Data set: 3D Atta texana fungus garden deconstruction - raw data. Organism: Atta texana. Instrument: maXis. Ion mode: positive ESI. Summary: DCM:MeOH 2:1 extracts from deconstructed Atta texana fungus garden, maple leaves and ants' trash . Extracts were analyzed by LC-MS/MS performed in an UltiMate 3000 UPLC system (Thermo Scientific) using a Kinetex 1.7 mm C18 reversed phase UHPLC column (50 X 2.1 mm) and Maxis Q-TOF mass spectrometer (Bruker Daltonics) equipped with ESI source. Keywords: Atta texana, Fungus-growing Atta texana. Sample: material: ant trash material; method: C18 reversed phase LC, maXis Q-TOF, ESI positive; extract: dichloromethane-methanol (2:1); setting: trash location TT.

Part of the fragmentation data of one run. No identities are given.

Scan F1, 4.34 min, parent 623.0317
Peak m/z	height
540.0042	100
623.0294	99
477.9894	39
558.0154	32
475.9921	20
393.9686	19
455.9863	18
415.9727	14
413.9768	14
541.0073	12
331.9533	11
351.9600	8
457.9834	8
289.9436	6
478.9879	5
125.9916	5
395.9640	4
333.9500	4
353.9577	4
559.0189	4
291.9408	4

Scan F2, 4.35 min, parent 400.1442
Peak m/z	height
229.0970	100
213.1023	80
204.0436	63
400.1431	41
227.0818	24
215.1173	16
211.0874	16
230.0995	14
214.1073	13
185.1067	12
186.0323	11
199.0890	11
124.0859	10
212.0888	10
145.0996	10
168.0795	10
277.0599	9
198.0797	8
205.0441	8
157.0984	7
334.1747	7
171.1193	7
191.1424	7
246.0973	7
170.0875	6
398.1284	6
185.1304	6
383.2091	6

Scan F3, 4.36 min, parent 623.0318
Peak m/z	height
540.0063	100
623.0315	93
477.9894	39
558.0161	31
455.9883	21
475.9950	20
393.9711	19
415.9721	15
413.9773	14
541.0109	12
331.9538	10
289.9423	9
351.9612	9
457.9825	7
269.9369	5
291.9380	5
125.9909	5
478.9849	4
373.9637	4
391.9742	4
353.9571	4
329.9579	4
395.9676	4
333.9468	4
290.9293	4
559.0178	4
287.9464	4
352.9463	4

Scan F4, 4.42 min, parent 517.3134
Peak m/z	height
517.3090	100
173.1332	52
499.3016	50
515.2536	44
145.1008	42
171.1161	41
203.1425	39
149.0969	38
187.1473	35
189.1251	33
161.1319	32
201.1306	31
107.0859	31
241.1229	31
497.2918	31
453.2981	30
471.3091	28
187.1149	27
135.1178	26
203.1112	26
452.2862	26
515.2941	26
119.0847	25
133.1012	25
483.2716	25
483.3099	24
275.1285	24
189.1635	24

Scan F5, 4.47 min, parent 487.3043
Peak m/z	height
236.1488	100
159.1169	65
187.1109	61
215.1806	55
187.1492	53
189.1263	52
470.3471	51
201.1263	50
161.1308	45
173.0963	45
241.1220	44
145.1040	43
183.1165	43
185.1324	40
135.0806	40
197.1335	39
133.1004	39
255.1411	38
203.1070	37
119.0850	37
107.0877	36
109.0993	34
469.2923	34
241.1586	34
407.2548	34
147.1162	33
173.1316	33
180.0684	33

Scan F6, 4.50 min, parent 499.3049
Peak m/z	height
499.3015	100
173.1320	77
187.1488	63
189.1258	53
203.1420	51
481.2956	49
187.1110	43
145.1001	43
201.1252	41
185.1310	39
175.1121	38
133.1013	36
213.1253	35
215.1442	35
171.1164	35
417.2764	34
231.1354	33
107.0851	33
159.1158	32
229.1205	30
143.0846	30
211.1082	29
197.1326	29
215.1071	29
241.1547	28
175.1485	26
161.1336	26
149.0939	25

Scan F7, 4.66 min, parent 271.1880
Peak m/z	height
271.1869	100
224.0680	15
135.1194	9
214.1152	9
185.0583	8
167.0932	7
186.1443	7
107.0922	7
134.1052	7
206.1594	7
189.0630	6
172.1167	6
197.0092	6
211.1104	6
210.0521	6
145.1012	6
211.1663	6
125.0966	6
242.0843	6
130.9987	6
177.0878	6
139.1117	5
147.1147	5
203.0991	5
220.0932	5
231.1115	5
134.0706	5
225.0705	5

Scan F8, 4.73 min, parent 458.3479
Peak m/z	height
458.3461	100
173.1345	17
191.1045	13
187.1095	13
236.1486	13
187.1523	12
201.1259	11
133.1010	11
159.1163	10
135.0831	10
185.0955	10
175.1123	10
175.1502	10
265.1583	10
189.1273	10
444.3672	10
197.1313	10
239.1435	9
95.0846	8
121.0644	8
137.1331	7
149.0955	7
271.1661	7
199.1461	7
171.0799	7
257.1531	7
269.1506	7
161.1329	7

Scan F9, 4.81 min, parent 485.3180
Peak m/z	height
199.0863	100
171.0918	73
272.1388	39
185.1319	6
159.1156	5
133.1033	5
483.2678	5
203.1434	4
161.1344	4
205.1212	4
308.2541	4
159.0843	4
157.1017	4
165.0919	4
149.0986	4
201.0913	4
145.1015	4
230.1279	4
173.1329	4
130.0650	4
135.1169	4
187.1505	3
200.0883	3
187.1094	3
485.3206	3
161.0974	3
111.0817	3
119.0871	3

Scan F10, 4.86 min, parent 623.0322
Peak m/z	height
540.0055	100
623.0312	92
477.9884	39
558.0157	32
393.9700	27
475.9924	23
455.9856	20
413.9752	18
331.9537	15
415.9711	14
541.0062	11
351.9593	8
289.9438	8
373.9652	6
269.9375	6
353.9556	6
457.9822	5
329.9576	5
395.9664	5
287.9478	5
311.9452	4
478.9847	4
291.9407	4
352.9438	4
559.0146	4
411.9809	4
349.9641	4
292.9246	4

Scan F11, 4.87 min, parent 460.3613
Peak m/z	height
460.3629	100
133.1026	20
147.1172	19
145.1041	17
173.0959	12
215.1421	12
147.0804	11
159.1182	11
189.1634	11
205.1204	11
187.1087	10
119.0866	10
201.1244	10
211.1124	10
137.1328	10
161.1310	10
441.2739	10
193.1210	9
173.1340	9
157.0987	9
135.1193	9
199.1089	9
175.1082	9
445.2539	8
177.1253	8
269.1924	8
121.0633	8
458.3365	8

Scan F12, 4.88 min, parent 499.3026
Peak m/z	height
189.1642	100
203.1063	99
189.0891	90
499.3069	69
483.3076	66
201.1284	57
203.1797	52
161.0950	52
163.1120	49
121.1016	49
497.2845	49
135.1166	48
175.1489	47
159.1151	46
133.0994	45
173.1325	45
175.1115	44
207.1363	44
109.1033	44
235.1704	43
439.2814	43
213.0925	40
213.1628	40
177.0902	38
203.1405	38
189.1277	37
135.0823	36
497.3179	35

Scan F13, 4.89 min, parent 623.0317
Peak m/z	height
540.0067	100
623.0305	94
477.9886	44
558.0172	32
393.9702	26
455.9875	22
475.9931	21
413.9762	17
331.9537	14
541.0071	13
415.9728	13
351.9592	9
289.9416	9
457.9847	7
269.9350	6
395.9627	5
353.9573	5
478.9893	5
559.0180	5
287.9493	5
291.9392	4
416.9625	4
333.9503	4
261.1091	4
290.9264	4
349.9620	4
329.9580	4
125.9906	4

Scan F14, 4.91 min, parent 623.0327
Peak m/z	height
623.0306	100
540.0052	94
477.9880	35
558.0159	32
475.9924	21
393.9704	17
455.9868	16
413.9756	14
415.9721	14
541.0082	12
331.9527	11
351.9603	7
289.9424	7
478.9904	6
457.9814	4
395.9664	4
373.9637	4
353.9547	4
329.9583	4
245.9364	4

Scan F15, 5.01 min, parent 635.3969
Peak m/z	height
635.3968	100
617.3847	28
633.3614	28
633.3314	21
261.1430	14
207.0942	14
135.0764	11
95.0871	11
180.0667	11
289.1381	11
205.1243	10
335.1862	10
317.1775	10
505.3447	10
151.0753	9
293.1366	9
393.2764	9
193.1647	9
217.1599	9
597.3713	9
207.1423	9
267.2024	9
417.2244	9
391.2039	9
519.2676	9
383.2195	8
178.0655	8
143.0862	8

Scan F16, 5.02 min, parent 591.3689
Peak m/z	height
591.3710	100
573.3611	43
407.1886	20
574.3634	12
533.3636	4
575.3680	3
377.1944	3
589.3115	3
408.1970	3
349.1839	3
275.1259	2
223.1361	2
245.1121	2
327.1608	2
207.1379	2
241.1602	2
167.1059	2
107.0838	2
259.1293	2
192.1467	2
389.1848	2
459.2338	2
571.2828	2
132.0986	2
123.0811	2
164.0831	2
275.1689	2
117.0733	2

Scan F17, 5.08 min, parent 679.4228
Peak m/z	height
679.4243	100
661.4098	17
677.3813	16
495.2425	12
219.1418	11
233.1115	9
375.1987	9
677.4255	9
149.0578	8
293.1400	7
445.2787	7
220.0928	7
159.1156	7
161.0930	7
191.1145	7
676.3976	6
338.2183	6
221.1178	6
269.1421	6
151.0750	6
100.0491	6
177.0908	6
105.0725	6
213.1269	6
535.2584	6
163.0755	5
193.0863	5
663.4086	5

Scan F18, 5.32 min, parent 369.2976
Peak m/z	height
369.2989	100
133.1009	10
157.1017	7
135.0812	6
149.1361	6
137.1323	5
107.0874	5
200.1157	5
168.1376	4
181.1022	4
154.9991	4
242.1279	4
159.0831	4
119.0838	4
162.1387	4
214.9801	4
113.0435	4
169.1044	4
120.0874	4
147.0412	4
151.0919	4
268.2618	4
269.1076	4
95.0863	3
123.0836	3
183.0096	3
197.1270	3
350.3396	3

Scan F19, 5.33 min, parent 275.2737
Peak m/z	height
212.2361	100
213.2379	26
149.1348	13
256.2666	10
143.0805	9
105.0675	9
205.1028	9
120.0815	7
121.1049	7
135.1157	7
189.0909	6
108.0914	6
99.0463	5
131.0833	5
171.1253	5
235.2120	5
107.0862	5
149.0961	5
168.0863	5
102.0972	5
109.0668	5
199.1191	5
257.1891	4
177.9788	4
122.1056	4
239.0448	4
163.0926	4
205.0532	4

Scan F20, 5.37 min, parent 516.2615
Peak m/z	height
199.1227	100
227.1169	94
228.1197	15
272.1389	15
200.1259	12
452.2457	4
182.0944	4
273.1418	4
284.1379	4
230.1294	3
498.2427	3
239.1171	3
193.1222	3

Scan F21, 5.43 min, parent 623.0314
Peak m/z	height
623.0316	100
540.0055	96
477.9896	38
558.0168	32
393.9701	24
475.9938	21
455.9878	20
415.9721	16
413.9762	14
331.9543	11
541.0094	10
351.9607	8
289.9455	7
287.9475	5
457.9842	5
291.9384	5
333.9514	5
373.9663	5
478.9882	4
559.0173	4
353.9548	4
269.9358	4
290.9268	4
240.1741	4
411.9786	4
311.9468	4
562.2579	3
125.9913	3

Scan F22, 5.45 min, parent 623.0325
Peak m/z	height
540.0059	100
623.0309	90
477.9898	40
558.0159	36
455.9865	21
393.9725	21
475.9950	21
415.9702	15
413.9763	15
541.0076	12
331.9541	12
351.9594	9
289.9427	8
353.9562	6
269.9385	5
457.9845	5
559.0209	5
395.9668	5
333.9482	5
478.9866	4
562.2598	4
287.9490	4
290.9284	4
292.9235	4
373.9643	4
329.9586	4
291.9389	3

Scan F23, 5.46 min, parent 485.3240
Peak m/z	height
485.3227	100
189.1261	57
187.1109	55
215.1420	48
175.1126	42
483.3080	41
175.1460	37
203.1426	35
147.1165	35
133.1017	34
173.1345	32
189.1652	31
187.1490	30
185.1306	29
171.1159	28
201.1634	26
159.1165	26
193.1223	26
483.2672	25
135.1172	24
203.1781	23
217.1586	22
255.1761	21
149.1340	21
191.1414	21
149.0964	21
121.1021	20
209.1266	20

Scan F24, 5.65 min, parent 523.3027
Peak m/z	height
523.3010	100
399.3308	13
287.2002	12
521.2838	12
161.0950	11
173.1371	10
187.1457	10
504.4076	10
469.3772	9
141.0708	9
481.3246	9
468.3801	8
337.2163	8
135.1207	8
175.1481	8
201.1267	8
307.1207	8
151.1105	8
119.0832	8
203.1806	8
181.0631	7
135.0811	7
444.3729	7
483.3480	7
188.1117	7
121.0653	7
281.1259	7
143.0852	7

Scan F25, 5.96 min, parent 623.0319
Peak m/z	height
540.0059	100
623.0309	95
477.9897	37
558.0171	34
393.9703	24
475.9933	20
455.9860	18
413.9765	14
415.9710	14
331.9540	11
351.9590	10
541.0089	10
289.9438	6
353.9573	6
457.9832	5
373.9647	5
329.9575	4
333.9494	4
247.9333	4
287.9456	4
291.9395	4
478.9856	4
290.9266	4
269.9365	4
354.9408	3
248.9795	3

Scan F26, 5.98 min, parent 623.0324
Peak m/z	height
623.0310	100
540.0059	93
477.9886	36
558.0162	31
393.9688	20
475.9945	19
455.9874	17
415.9724	14
413.9752	13
331.9530	13
541.0090	11
351.9589	8
289.9435	7
457.9799	5
478.9856	4
353.9567	4
395.9697	4
391.9750	4
559.0197	4
291.9387	4

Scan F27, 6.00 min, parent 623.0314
Peak m/z	height
540.0052	100
623.0314	95
477.9893	39
558.0167	36
393.9693	24
475.9932	24
455.9862	23
413.9762	16
415.9713	15
331.9546	11
351.9587	11
541.0086	9
289.9438	8
457.9864	7
353.9558	6
333.9459	5
287.9472	5
373.9635	5
291.9393	4
329.9578	4
478.9888	4
274.9331	4
309.9497	4
311.9482	4
269.9357	4
125.9923	4
559.0172	4
290.9305	4

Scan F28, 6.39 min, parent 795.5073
Peak m/z	height
795.5048	100
737.4958	2
355.2449	1
627.3165	1
311.2229	1
177.1099	1
312.2223	1
184.0716	1
147.0626	1
173.0934	1
792.5499	1
503.3659	1
133.0966	1
145.0961	1

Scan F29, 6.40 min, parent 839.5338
Peak m/z	height
839.5317	100
184.0708	5
355.2440	3
650.3607	1
133.0884	1
835.5732	1
149.0950	1
197.0742	1
191.1051	1
433.3059	1
311.2249	1
836.5883	1
123.0778	1
782.5387	1
781.5206	1
671.3508	1
377.2643	1
652.3769	1
507.2924	1
553.2993	1
110.0980	1
251.1771	1
288.1445	1
783.5186	1
837.4189	1

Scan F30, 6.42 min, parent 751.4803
Peak m/z	height
751.4800	100
693.4753	2
583.2963	1
694.4859	1
184.0744	1

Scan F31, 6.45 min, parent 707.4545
Peak m/z	height
707.4530	100
396.2125	33
397.2187	5
649.4536	3
184.0764	3
203.1774	2
539.2702	2
147.1185	2
380.2410	2
705.4238	2
161.0996	1
207.0967	1
121.1009	1
163.1127	1
135.1198	1
221.1207	1
133.0999	1
605.4304	1
374.2244	1
337.2328	1

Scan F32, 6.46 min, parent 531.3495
Peak m/z	height
531.3486	100
363.1619	49
473.3445	9
305.1548	8
364.1660	7
474.3491	4

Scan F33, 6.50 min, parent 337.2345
Peak m/z	height
207.0993	100
296.2558	33
208.1017	19
278.2453	9
297.2591	9
261.2192	7
121.1015	5
140.1107	4
182.1484	4
184.1340	3
119.0834	3
173.1360	3
177.1659	3

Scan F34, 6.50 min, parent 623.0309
Peak m/z	height
540.0054	100
623.0311	88
477.9899	38
558.0170	37
455.9867	22
475.9934	22
393.9705	20
415.9731	15
413.9767	14
331.9541	12
541.0076	12
351.9602	9
289.9442	7
373.9655	7
353.9554	5
593.2387	5
290.9274	5
457.9833	5
311.9500	5
559.0197	5
478.9891	4
329.9576	4
287.9473	4
395.9670	4
349.9641	4
125.9928	3
291.9394	3

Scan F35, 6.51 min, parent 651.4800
Peak m/z	height
207.0988	100
337.2384	25
184.0728	24
338.2364	7
187.1535	7
208.1036	7
605.2269	5
209.1145	5
649.4318	4
205.1227	4
231.0937	4
175.1543	4
623.2601	4
241.1579	4
206.0929	4
204.0409	4
207.1388	4
634.4373	4
163.0747	4
519.2484	4
636.4357	4
140.0771	3
403.3357	3
307.2245	3
125.0944	3
277.1863	3

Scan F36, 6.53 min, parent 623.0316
Peak m/z	height
540.0048	100
623.0300	98
477.9879	39
558.0164	34
393.9690	25
455.9878	24
475.9915	22
415.9737	16
413.9782	14
541.0071	11
331.9542	10
351.9596	7
457.9833	7
289.9416	6
269.9382	5
411.9798	5
353.9537	5
333.9507	4
395.9650	4
247.9324	4
478.9814	4
559.0203	4
287.9460	4
290.9274	4

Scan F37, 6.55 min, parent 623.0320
Peak m/z	height
623.0316	100
540.0053	99
477.9888	38
558.0156	29
475.9937	22
393.9705	22
455.9866	20
415.9716	15
541.0076	14
413.9763	13
331.9537	12
351.9611	8
395.9661	6
289.9435	6
287.9484	5
559.0177	5
457.9841	5
353.9557	5
478.9838	4
373.9643	4
329.9584	4
290.9287	4
291.9390	4
311.9465	3

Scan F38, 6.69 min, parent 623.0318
Peak m/z	height
540.0063	100
623.0320	96
477.9884	39
558.0166	29
393.9702	20
475.9923	20
455.9867	18
413.9762	13
331.9535	13
541.0078	11
607.2486	11
415.9736	9
289.9442	8
351.9585	8
457.9805	6
545.2168	6
605.2373	5
287.9490	5
547.2316	5
291.9369	5
478.9836	4
575.2327	4
548.2363	4
353.9570	3

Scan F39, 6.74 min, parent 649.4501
Peak m/z	height
649.4478	100
184.0724	12
467.3652	5
646.4356	3
147.1156	2
119.0887	2
151.1094	2
277.1041	2
109.0997	2
647.4763	2
195.0615	2
191.1411	2
647.4058	2
253.1893	2
205.1212	2
203.1452	2
647.3667	2
189.1395	2
107.0869	2
500.2184	2
448.2458	1
177.1290	1
383.2498	1
408.2072	1
631.4601	1
155.1242	1
185.0831	1
431.3139	1

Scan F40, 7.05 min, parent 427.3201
Peak m/z	height
147.1178	100
187.1117	88
197.1335	88
195.1191	81
191.1066	77
131.0863	69
173.0968	69
133.1009	68
391.2964	67
119.0856	67
409.3099	65
171.1163	64
159.1157	63
143.0862	62
107.0856	59
365.2845	59
189.0913	59
95.0845	58
173.1336	57
207.1166	55
105.0706	55
145.0996	54
209.1339	54
253.1592	54
147.0831	53
427.3181	53
223.1493	53
181.1029	50

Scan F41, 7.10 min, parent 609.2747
Peak m/z	height
530.2546	100
609.2714	60
503.2438	52
531.2556	43
590.2731	36
547.2338	21
514.2595	20
558.2492	20
504.2441	20
485.2363	20
607.2495	19
591.2743	17
532.2490	16
549.2475	14
486.2389	13
515.2503	11
548.2385	10
559.2493	7
487.2303	6
476.2552	6
459.2157	5
519.2350	5
445.3722	5
184.0733	5
540.2409	4
580.2623	4
513.2441	4
546.2665	4

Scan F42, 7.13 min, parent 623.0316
Peak m/z	height
540.0049	100
623.0308	88
477.9869	39
558.0168	29
393.9695	19
475.9933	19
455.9873	17
413.9782	14
331.9533	14
415.9728	13
541.0071	13
351.9593	7
289.9433	6
457.9817	6
478.9899	6
564.2338	5
287.9482	5
291.9381	5
395.9583	5
373.9661	5
333.9505	4
353.9581	4
559.0214	4
593.2339	4
352.9458	4
411.9823	3

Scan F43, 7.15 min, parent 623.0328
Peak m/z	height
540.0052	100
623.0312	97
477.9896	32
558.0153	32
475.9933	26
455.9882	18
393.9705	17
415.9718	16
565.2430	14
593.2382	13
413.9740	11
331.9527	10
541.0060	10
547.2331	9
289.9444	8
457.9814	8
351.9586	7
566.2450	5
411.9821	4
353.9553	4
291.9412	4
493.2219	4
373.9626	4
549.2395	4
559.0180	4
269.9369	4
329.9591	4
478.9864	4

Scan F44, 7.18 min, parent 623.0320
Peak m/z	height
540.0055	100
623.0303	97
477.9895	40
558.0156	37
475.9932	26
393.9706	20
455.9863	17
415.9732	14
331.9525	12
413.9761	12
351.9581	10
541.0084	9
545.2176	8
457.9826	7
605.2353	7
353.9543	6
395.9691	5
291.9370	5
373.9616	5
309.9489	5
573.2114	4
290.9285	4
287.9515	4
391.9760	4
289.9426	4
593.2361	4
559.0198	4
478.9900	4

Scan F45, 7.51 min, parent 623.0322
Peak m/z	height
540.0063	100
623.0320	91
477.9888	33
558.0179	33
393.9711	21
475.9921	20
413.9755	19
455.9872	19
415.9745	14
331.9535	12
541.0098	12
351.9593	10
289.9446	9
353.9550	6
457.9818	5
269.9403	5
204.9731	5
329.9588	5
309.9539	5
478.9868	4
125.9909	4
411.9817	4
291.9368	4
349.9646	4
373.9644	4
290.9290	4
333.9516	3
170.1163	3

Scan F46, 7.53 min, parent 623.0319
Peak m/z	height
540.0051	100
623.0313	91
477.9886	39
558.0165	33
536.2416	23
475.9924	21
393.9691	21
455.9852	19
519.2388	17
413.9764	17
415.9721	14
541.0068	14
331.9524	9
491.2071	9
537.2438	8
605.2377	7
351.9609	7
501.2316	7
457.9787	6
395.9651	6
478.9802	6
289.9429	6
287.9470	6
290.9272	5
353.9575	5
291.9374	4
563.2276	4
373.9615	4

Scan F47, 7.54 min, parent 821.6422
Peak m/z	height
184.0733	100
411.3264	50
191.1060	36
393.3133	15
412.3310	12
185.0748	7
394.3250	6
245.1486	6
173.0972	5
176.1177	5
201.1253	5
591.2516	5
337.1409	4
275.2689	4
439.3149	4
152.0862	4
214.1320	4
189.0880	4
819.6008	4
241.1546	4
161.1318	4
207.0970	4
200.1375	4
295.2081	4
450.1169	4
819.5455	4
121.0988	3
380.2215	3

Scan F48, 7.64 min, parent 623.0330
Peak m/z	height
623.0302	100
540.0058	88
621.2702	43
477.9885	31
558.0143	30
561.2473	17
475.9913	17
393.9688	16
455.9879	16
413.9756	15
415.9709	11
541.0096	10
331.9518	8
562.2504	7
351.9583	6
457.9880	6
593.2697	6
533.2524	6
522.2215	5
289.9410	5
353.9550	4
290.9264	4
594.2764	4
329.9585	4
349.9645	4
292.9238	4

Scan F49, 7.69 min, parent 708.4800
Peak m/z	height
533.4542	100
534.4594	36
180.1378	29
299.2568	20
352.1499	18
535.4625	9
278.1162	9
109.1021	7
549.4523	7
567.4604	7
453.3605	7
334.1413	6
278.2467	6
235.2045	6
296.1260	5
217.1943	5
198.1491	5
576.3646	5
123.1171	5
309.2413	4
254.1751	4
181.1411	4
95.0852	4
353.2722	3
291.2318	3
137.1339	3
268.2653	3
225.2187	3

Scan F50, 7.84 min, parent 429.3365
Peak m/z	height
109.1012	100
161.1330	93
145.1009	91
411.3243	82
121.1020	77
161.0961	76
147.1167	72
137.1329	71
173.1321	71
191.1063	70
199.1470	66
429.3321	65
187.1487	63
133.1012	61
107.0853	60
173.0964	60
187.1092	58
185.1330	52
123.1169	50
163.1466	50
95.0864	48
159.1158	44
135.1162	43
149.1332	43
149.0955	42
215.1395	39
175.1129	38
119.0876	38

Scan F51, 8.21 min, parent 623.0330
Peak m/z	height
540.0051	100
623.0319	96
477.9890	39
558.0169	32
475.9918	28
393.9691	25
455.9862	21
415.9716	19
413.9752	17
541.0112	13
331.9543	11
289.9433	8
351.9616	8
457.9836	6
353.9538	6
395.9670	6
329.9589	5
478.9844	5
291.9386	5
371.9687	5
290.9265	5
333.9485	4
287.9481	4
559.0198	4
274.9311	4
204.9721	4
373.9658	4
352.9446	4
